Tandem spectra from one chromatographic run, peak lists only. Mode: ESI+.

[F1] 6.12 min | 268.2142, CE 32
245.1575(100)
112.1121(48)
156.0774(46)
222.1532(42)
253.8806(41)
110.0718(31)
84.0809(31)
58.0655(30)
268.2124(29)

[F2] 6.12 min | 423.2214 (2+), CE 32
110.0718(100)
406.2893(97)
72.0809(92)
236.1642(73)
352.2450(60)
290.2121(50)
84.0805(26)
81.0698(23)
84.0443(22)
171.1506(21)
86.0969(20)
70.0654(19)
423.2188(19)
187.1088(18)
201.1232(18)
660.3799(17)
88.0395(16)
215.7806(15)

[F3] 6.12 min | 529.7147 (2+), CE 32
110.0717(100)
84.0446(43)
86.0969(27)
129.1028(21)
136.0749(18)
84.0812(18)
156.0775(14)
120.0814(12)
209.1409(12)
101.0717(11)
237.1286(9)
164.1191(7)
201.1261(7)
511.2440(6)
111.0746(6)
88.0396(5)
302.7968(5)
87.0551(5)

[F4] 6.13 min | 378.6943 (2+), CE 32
312.1750(100)
378.6934(43)
369.6910(37)
312.6770(33)
110.0717(28)
123.0449(19)
147.0455(15)
114.1021(13)
289.1717(11)
107.0483(11)
350.2350(10)
280.1704(10)
165.0562(10)
119.0498(9)
466.7120(9)
638.6640(9)
303.1724(9)
510.8592(8)

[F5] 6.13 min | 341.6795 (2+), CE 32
201.1230(100)
156.0773(81)
110.0716(39)
86.0965(38)
454.2388(24)
269.1622(18)
202.1272(12)
158.0934(11)
141.1025(10)
183.1132(9)
455.2308(9)
156.1021(8)
68.7897(8)
186.0884(8)
107.2974(7)

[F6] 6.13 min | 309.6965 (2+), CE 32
309.6937(100)
110.0712(90)
136.0761(81)
84.0806(76)
218.8694(64)
130.0501(63)
208.8828(61)
262.8932(59)
86.0959(50)
137.0952(47)
147.0767(45)
278.1801(40)
156.0766(39)
190.8710(37)
205.9847(37)
588.9146(34)
219.8725(33)
84.0444(33)

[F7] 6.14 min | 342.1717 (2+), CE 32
201.1234(100)
156.0770(90)
86.0965(46)
110.0714(38)
454.2430(18)
88.0394(13)
183.1122(11)
141.1020(11)
186.0864(10)
158.0924(10)
269.1597(9)
202.1266(8)
229.1177(8)
156.1024(7)
437.2119(7)
340.1992(5)
157.0791(5)
184.0971(5)

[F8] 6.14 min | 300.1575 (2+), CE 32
277.1547(100)
300.1569(56)
277.6556(34)
123.0442(33)
165.0551(28)
147.0443(26)
254.1526(26)
280.1917(26)
119.0497(23)
110.0717(16)
107.0500(13)
282.0510(12)
245.1483(11)
302.0570(11)
389.2542(10)
262.1832(10)
254.6506(10)
148.0756(6)

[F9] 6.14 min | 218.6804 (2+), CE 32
210.1673(100)
205.0119(33)
210.6688(22)
130.1131(19)
201.1616(17)
144.1101(16)
58.0654(14)
379.2955(13)
187.0021(10)
153.1153(9)
308.2247(8)
116.0955(8)
112.1130(7)
187.1477(7)
196.1523(6)
201.0450(6)
72.0811(6)
130.0935(5)

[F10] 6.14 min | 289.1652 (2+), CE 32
335.2404(100)
114.1028(92)
135.0803(78)
280.1592(70)
134.0448(69)
271.1537(58)
415.2974(55)
276.1972(52)
137.0964(42)
100.1123(40)
245.1592(34)
236.1509(34)
229.1898(31)
302.7767(28)
247.6515(25)
257.1564(24)
88.0398(23)
116.0344(22)

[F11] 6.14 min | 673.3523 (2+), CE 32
651.3566(100)
651.8578(55)
129.1023(42)
131.0811(15)
242.1138(15)
110.0715(14)
186.1234(12)
234.1082(11)
147.0767(8)
130.0500(7)
490.2584(6)
636.3422(6)
214.1196(5)
419.2217(4)
101.0706(4)
642.3490(4)
667.3231(4)
578.3204(4)

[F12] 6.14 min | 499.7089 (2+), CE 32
70.0653(100)
480.2935(68)
110.0717(60)
84.0446(53)
367.2092(50)
129.1025(41)
101.0712(38)
84.0810(35)
452.3052(30)
602.2936(28)
136.0761(28)
481.2947(21)
646.3685(18)
602.7866(16)
558.2650(16)
490.7500(15)
86.0963(13)
491.0007(12)

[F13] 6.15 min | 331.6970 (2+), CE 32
313.6876(100)
465.2684(100)
322.6913(92)
137.0967(89)
81.0333(82)
331.6994(82)
110.0708(70)
98.9845(56)
323.1946(48)
84.0808(47)
135.0801(46)
70.0651(42)
175.1177(41)
541.3220(40)
639.3698(35)
112.1124(34)
77.8736(33)
52.0767(33)

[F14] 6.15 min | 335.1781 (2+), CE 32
303.1400(100)
312.1770(99)
261.0591(88)
114.1023(68)
215.8712(56)
123.0445(47)
419.7547(46)
302.8641(42)
118.0856(41)
79.3561(40)
176.7572(36)

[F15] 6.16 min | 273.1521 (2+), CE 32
264.1467(100)
255.1417(98)
255.6430(31)
264.6493(27)
232.1394(25)
110.0717(21)
241.1445(20)
156.0775(10)
199.0974(9)
206.1051(7)
232.6400(7)
208.1013(7)
167.0907(6)
164.0768(6)
241.6467(6)
176.0946(6)
183.1034(5)
223.1356(5)

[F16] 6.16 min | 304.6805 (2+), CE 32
130.0501(100)
99.0805(66)
84.0445(48)
415.2964(46)
100.0840(39)
81.0699(34)
148.0604(20)
245.1288(19)
101.0856(17)
82.0732(16)
85.0286(15)
433.3084(14)
272.6726(12)
416.2993(11)
60.0812(11)
102.0552(11)
417.3080(10)
332.2168(10)

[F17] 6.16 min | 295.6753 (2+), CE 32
130.0501(100)
415.2962(67)
84.0444(47)
273.1532(23)
148.0609(20)
112.1121(16)
416.2993(16)
84.0806(15)
332.2219(12)
417.3084(11)
102.0547(9)
272.6732(9)
129.1388(8)
85.0284(8)
85.0884(7)
398.2648(6)
190.6196(6)
110.0714(6)

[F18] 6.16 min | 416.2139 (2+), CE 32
187.1080(100)
72.0810(32)
403.2299(32)
215.1030(26)
617.3281(24)
518.2601(14)
274.1862(13)
127.0868(10)
142.0861(9)
188.1118(7)
287.1356(6)
169.0985(6)
618.3263(6)
404.2312(5)
239.1510(5)
88.0396(4)
187.0696(4)
84.0810(4)

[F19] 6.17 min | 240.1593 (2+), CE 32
222.1490(100)
200.1543(64)
231.1540(33)
222.6501(24)
84.0809(17)
144.1097(15)
166.1038(14)
200.6568(14)
187.1095(9)
173.1124(9)
113.0960(8)
226.0437(8)
55.0544(7)
151.1172(7)
165.1143(7)
209.1587(7)
229.0014(6)
231.6540(5)

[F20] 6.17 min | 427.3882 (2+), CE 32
110.0715(100)
84.0810(91)
70.0656(46)
129.1026(40)
392.1837(35)
120.0810(34)
418.7137(23)
84.0448(20)
302.7573(19)
153.9047(18)
217.1084(16)
107.0405(13)

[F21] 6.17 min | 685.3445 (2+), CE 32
685.3401(100)
110.0714(58)
129.1026(26)
676.3299(15)
667.3739(11)
147.0765(11)
156.0780(11)
676.8420(11)
302.7687(10)
181.0574(9)
359.2508(9)
101.0710(9)
201.4526(7)
335.8438(7)
112.0849(7)

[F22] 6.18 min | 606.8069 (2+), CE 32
110.0716(100)
120.0811(47)
129.1023(46)
86.0966(46)
84.0447(35)
84.0810(33)
608.3387(26)
101.0712(21)
586.0672(21)
136.0755(16)
130.0503(16)
485.7281(16)
585.8062(15)
147.0767(13)
600.9722(12)
102.0550(10)
602.2875(9)
235.1191(8)

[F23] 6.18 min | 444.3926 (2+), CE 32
110.0713(100)
129.1020(88)
84.0807(84)
84.0445(62)
88.0395(61)
70.0654(43)
120.0810(42)
102.0551(35)
432.5428(35)
490.2194(32)
432.8839(25)
133.0612(24)
438.2285(23)
437.8938(20)
156.0774(19)
545.2933(18)
186.1280(17)
396.1982(16)

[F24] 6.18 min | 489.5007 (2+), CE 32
446.3017(100)
120.0809(79)
110.0715(49)
84.0445(28)
70.0652(24)
129.1024(24)
84.0808(19)
136.0757(14)
475.4024(8)
101.0712(8)
480.4034(8)
95.0605(7)
483.5716(7)
235.1197(7)
102.0550(7)
316.2049(7)
480.5708(6)
475.2355(6)

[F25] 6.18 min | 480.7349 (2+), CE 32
84.0809(100)
436.3250(47)
120.0816(38)
129.1024(30)
110.0716(25)
351.2368(20)
462.3081(19)
84.0444(17)
85.0846(17)
72.0808(17)
101.1075(15)
187.1089(14)
86.0966(14)
70.0652(13)
194.1729(10)
186.1252(8)
532.2755(7)
193.1705(7)

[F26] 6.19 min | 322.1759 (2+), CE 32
70.0655(100)
84.0799(77)
252.9603(74)
110.0716(73)
394.9811(67)
208.8800(60)
156.0784(60)
265.3975(59)
57.2172(57)

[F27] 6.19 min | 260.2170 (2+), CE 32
251.7040(100)
260.2157(47)
252.2054(29)
391.2953(27)
112.1122(27)
84.0809(21)
58.0642(17)
85.0285(17)
214.1701(14)
462.3691(8)
223.1746(8)
201.1121(7)
392.2992(5)
148.1125(4)
205.1216(4)
157.1183(4)
138.6257(4)
71.0856(4)

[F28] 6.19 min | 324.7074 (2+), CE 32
302.7142(100)
303.2137(34)
279.7100(28)
110.0714(26)
114.1029(18)
156.0776(16)
250.1876(13)
265.1057(12)
280.2095(11)
449.3488(11)
390.3010(10)
72.0810(8)
168.1264(7)
84.0808(6)
225.1793(5)
336.2545(5)
271.1967(4)
241.1805(4)

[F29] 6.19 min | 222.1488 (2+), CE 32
225.0432(100)
222.1516(12)
227.0221(9)
207.0332(8)
200.1535(7)
84.0809(7)
213.1419(7)
173.1130(5)
144.1105(5)
209.0108(3)
166.1047(3)
200.6561(2)
160.1061(2)
165.1153(2)
55.0545(2)

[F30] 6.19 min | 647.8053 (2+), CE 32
110.0716(100)
129.1024(75)
120.0811(65)
643.3241(18)
636.3293(17)
101.0713(12)
201.1238(12)
297.1551(12)
156.0773(11)
643.5705(11)
235.1184(10)
643.0721(10)
638.8038(10)
325.1504(9)
643.8233(9)
871.3996(8)
240.1338(8)
639.3067(8)

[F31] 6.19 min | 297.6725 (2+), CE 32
300.0622(100)
281.0508(73)
283.0301(64)
274.1603(37)
282.0518(23)
265.0193(19)
284.0310(17)
266.9950(16)
191.6297(14)
73.0468(13)
85.0286(13)
274.6614(11)
110.0709(9)
225.0429(8)
91.0566(7)
84.0445(7)
134.0450(6)
233.1468(6)

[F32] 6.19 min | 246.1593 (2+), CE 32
183.9131(100)
217.9529(59)
95.0858(49)
85.0288(39)
213.9610(35)
199.9450(34)
237.1548(31)
70.0650(30)
231.9689(28)
228.1473(27)
379.2195(27)
201.9229(24)
72.0807(23)
200.1071(22)
114.0554(19)
185.9272(18)
131.0482(17)
187.0974(15)

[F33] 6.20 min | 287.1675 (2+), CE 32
278.1623(100)
278.6636(32)
269.1584(24)
166.0919(12)
84.0810(10)
159.0847(9)
222.1162(9)
96.0682(8)
279.1857(7)
130.0510(6)
174.0889(5)
269.6606(5)
166.5935(4)
178.0906(4)
227.1385(4)
381.7014(4)
190.0753(3)
278.8506(3)

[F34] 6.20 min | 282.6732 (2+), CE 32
273.6679(100)
300.0634(73)
285.0099(61)
301.0580(36)
282.6747(31)
274.1680(28)
264.6629(26)
217.6237(14)
268.9827(13)
266.0175(8)
161.5979(8)
273.7294(8)
70.0654(8)
253.8871(8)
265.1637(7)
268.9247(6)
79.6885(6)
310.4654(6)

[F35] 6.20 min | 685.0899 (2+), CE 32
110.0716(100)
129.1026(36)
302.7786(26)
156.0788(19)
287.2759(17)

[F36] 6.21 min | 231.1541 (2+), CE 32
222.1485(100)
200.1549(66)
120.0800(41)
84.0812(36)
144.1106(29)
217.0346(26)
173.1131(25)
72.0810(22)
166.1056(20)
55.0545(19)
213.1566(18)
200.6555(17)
222.6509(17)
165.1156(16)
389.2849(15)
183.9139(14)
86.0963(13)
170.9148(13)

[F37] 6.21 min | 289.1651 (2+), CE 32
280.1590(100)
114.1025(93)
245.1575(89)
236.1517(87)
271.1546(66)
249.1580(43)
258.1649(42)
280.6619(32)
335.2427(32)
271.6560(25)
112.0871(24)
245.6585(23)
276.1962(23)
267.1674(22)
81.0698(21)
70.0651(21)
137.0955(20)
236.6545(19)

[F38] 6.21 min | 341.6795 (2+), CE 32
201.1236(100)
156.0772(89)
272.2166(74)
110.0718(51)
86.0966(43)
332.2399(42)
84.0810(37)
323.2326(36)
176.0931(35)
98.0969(34)
222.1671(24)
251.7057(23)
88.0400(22)
213.1615(21)
110.0974(18)
158.0852(17)
272.7185(16)
252.2037(15)

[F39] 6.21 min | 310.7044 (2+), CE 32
310.7047(100)
279.1889(47)
84.0809(44)
336.2537(21)
265.1914(19)
257.1938(19)
279.6906(16)
288.1958(14)
256.1867(11)
110.0715(9)
130.0865(9)
287.7018(8)
278.6975(8)
265.6915(7)
222.1526(7)
257.6961(6)
156.0766(5)
445.3211(5)

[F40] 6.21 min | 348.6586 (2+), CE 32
120.0809(100)
231.1132(97)
235.1196(54)
110.0713(35)
84.0447(29)
70.0651(25)
351.1417(22)
438.2113(22)
186.0916(20)
166.0612(20)
219.6094(17)
136.0625(12)
341.1568(11)
420.2015(10)
85.0284(10)
211.0954(10)
207.1237(10)
259.1093(9)

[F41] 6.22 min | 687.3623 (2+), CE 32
687.3641(100)
129.1025(19)
805.4217(5)
120.0810(5)
604.8276(4)
166.0862(3)
240.1334(3)
613.8297(3)
222.1237(3)
277.1187(3)
605.3210(3)
479.2115(2)
678.3595(2)
867.5102(2)
214.1259(2)
782.4380(2)
197.1043(2)
185.0928(2)

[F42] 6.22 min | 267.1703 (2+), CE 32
244.1664(100)
258.1637(44)
236.1546(28)
245.1582(26)
244.6659(25)
114.1024(23)
110.0714(18)
235.1611(18)
249.1582(15)
209.0785(14)
258.6719(11)
214.1577(11)
183.1125(10)
70.0652(10)
235.6657(9)
174.1080(9)
249.6566(8)
335.2473(8)

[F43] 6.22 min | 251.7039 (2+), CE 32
251.7036(100)
112.1121(34)
391.2962(26)
84.0809(21)
214.1692(16)
206.9803(15)
236.9902(10)
188.9697(9)
223.1769(9)
218.9805(8)
58.0650(6)
138.6253(5)
392.2980(5)
148.1120(4)
98.0963(4)
157.1169(4)
131.6176(3)
214.6726(3)

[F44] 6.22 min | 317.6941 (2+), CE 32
110.0716(100)
317.6953(83)
84.0809(55)
308.6898(49)
299.6814(24)
315.1929(23)
309.1927(21)
284.1739(20)
129.1025(19)
297.1818(19)
156.0764(17)
266.1617(16)
130.0862(15)
86.0961(13)
147.1129(11)
300.1840(9)
299.2023(9)
150.3153(9)

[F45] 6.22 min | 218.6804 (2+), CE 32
205.0123(100)
210.1675(40)
187.0017(30)
201.0455(15)
173.0499(14)
206.9808(12)
175.0030(9)
84.9597(9)
191.0608(9)
210.6684(9)
173.0124(8)
190.9972(8)
188.9704(8)
130.1126(8)
201.1632(7)
144.1099(7)
156.9910(6)
161.0122(6)

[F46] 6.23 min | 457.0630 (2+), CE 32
110.0712(100)
384.2129(54)
120.0808(51)
86.0966(38)
129.1020(37)
435.2244(29)
84.0806(26)
227.1397(22)
84.0444(21)
156.0771(20)
195.0855(20)
74.0599(15)
70.0652(14)
120.0642(14)
398.1984(14)
216.4540(12)
72.0808(12)
140.0694(11)

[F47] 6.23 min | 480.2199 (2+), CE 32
473.5768(100)
84.0809(98)
473.9080(76)
110.0717(68)
129.1023(63)
120.0806(53)
467.5781(42)
84.0445(35)
467.9033(33)
72.0808(30)
187.1097(28)
474.2437(27)
543.7643(23)
70.0655(21)
186.1239(21)
532.2753(16)
86.0965(16)
102.0553(16)

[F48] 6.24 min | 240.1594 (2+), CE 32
226.0440(100)
181.9165(64)
227.0218(37)
199.9277(30)
225.9408(29)
242.0391(27)
142.1230(25)
302.7885(23)
209.0210(20)
55.9333(19)
109.2992(19)

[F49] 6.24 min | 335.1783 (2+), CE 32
335.1809(100)
312.1756(68)
303.1707(26)
123.0443(25)
312.6772(23)
165.0550(20)
147.0444(19)
326.1726(17)
119.0492(16)
280.1678(15)
110.0716(15)
350.2330(14)
289.1730(14)
107.0493(12)
303.6695(12)
332.2225(9)
280.6673(7)
326.6732(7)

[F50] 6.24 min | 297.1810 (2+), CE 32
299.0618(100)
281.0514(22)
283.0310(19)
226.6494(13)
265.0203(8)
300.0622(7)
235.6542(6)
87.0552(6)
274.1759(5)
217.6433(5)
479.3096(4)
258.6585(4)
266.9990(3)
227.1505(3)
73.0464(3)
249.6516(3)
218.1384(3)
99.0074(3)

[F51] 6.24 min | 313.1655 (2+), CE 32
290.1626(100)
313.1665(95)
299.0618(59)
306.2063(43)
290.6639(39)
123.0443(37)
165.0547(35)
267.1606(32)
147.0442(24)
119.0495(19)
107.0493(15)
91.0545(14)
281.0519(13)
110.0714(12)
267.6611(12)
307.2099(8)
149.0238(7)
281.1585(7)

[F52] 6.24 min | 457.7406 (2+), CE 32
120.0813(100)
110.0716(64)
129.1024(61)
457.7389(52)
604.8220(44)
166.0878(42)
84.0813(30)
435.2253(28)
384.2138(27)
86.0966(26)
70.0656(24)
84.0449(22)
227.1414(19)
398.2114(15)
540.3071(14)
102.0555(13)
195.0872(13)
384.7184(12)

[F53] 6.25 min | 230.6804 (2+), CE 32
217.0357(100)
72.0811(67)
84.9598(65)
199.0239(63)
389.2787(60)
213.1637(47)
170.9144(46)
188.9265(38)
86.0963(35)
171.0127(32)
84.0813(31)
185.0060(31)
203.0177(30)
112.1123(28)
198.9855(27)
174.9023(26)
144.9995(24)
198.9119(24)

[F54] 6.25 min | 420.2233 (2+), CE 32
84.0443(100)
129.1019(94)
110.0713(84)
84.0811(82)
72.0812(70)
130.0498(49)
102.0550(41)
88.0394(35)
66.1065(28)

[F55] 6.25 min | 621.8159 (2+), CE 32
621.8114(100)
129.1024(65)
110.0717(64)
120.0809(64)
130.0500(31)
617.5563(30)
147.0769(29)
86.0966(27)
101.0711(24)
617.8064(20)
761.3830(16)
617.3074(15)
755.8592(15)
185.0922(14)
761.7141(13)
613.3001(12)
204.0988(12)
786.3958(12)

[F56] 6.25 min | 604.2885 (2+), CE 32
110.0714(100)
129.1022(60)
86.0965(43)
84.0811(40)
84.0444(38)
120.0805(31)
156.0765(29)
590.8080(18)
201.1239(16)
136.0757(13)
101.0707(12)
595.8175(12)
587.2887(11)
590.2894(10)
701.3087(10)
585.5073(10)
102.0549(10)
105.0653(9)

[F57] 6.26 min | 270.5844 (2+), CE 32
256.9081(100)
86.0969(37)
224.1488(32)
200.9179(29)
228.9128(29)
261.7155(25)
185.1214(25)
84.9594(22)
112.1108(20)
170.4448(19)
330.4994(19)
101.7661(19)
58.0651(17)

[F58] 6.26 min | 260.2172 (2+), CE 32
251.7040(100)
260.2192(53)
252.2055(31)
112.1124(27)
391.2966(25)
58.0654(20)
84.0810(19)
214.1696(15)
223.1751(10)
462.3705(8)
392.3018(7)
242.1526(6)
138.6253(5)
98.0967(4)
205.1245(4)
148.1127(3)
334.2422(3)
131.6190(3)

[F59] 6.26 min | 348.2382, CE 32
348.2416(100)
85.0287(51)
136.0608(26)
112.1118(20)
84.0802(17)
333.8459(14)

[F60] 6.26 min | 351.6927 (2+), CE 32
86.0965(100)
84.0445(68)
132.1022(35)
101.0711(20)
197.1285(18)
171.1135(17)
243.1336(17)
129.0660(11)
213.1123(9)
311.6624(8)
230.6294(8)
297.1564(8)
228.1344(8)
242.1488(7)
198.0876(7)
426.1981(7)
145.0606(7)
222.1178(6)

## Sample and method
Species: Homo sapiens
Mass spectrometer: Thermo Q Exactive HF-X Orbitrap
Sample: material: seminal plasma; birth outcome: Live birth; clinical group: low semen quality; seminal quality: LSQ; chromatography: Reversed phase; Acquity UPLC HSS T3 C18 (100 x 2.1mm, 1.8um)
Data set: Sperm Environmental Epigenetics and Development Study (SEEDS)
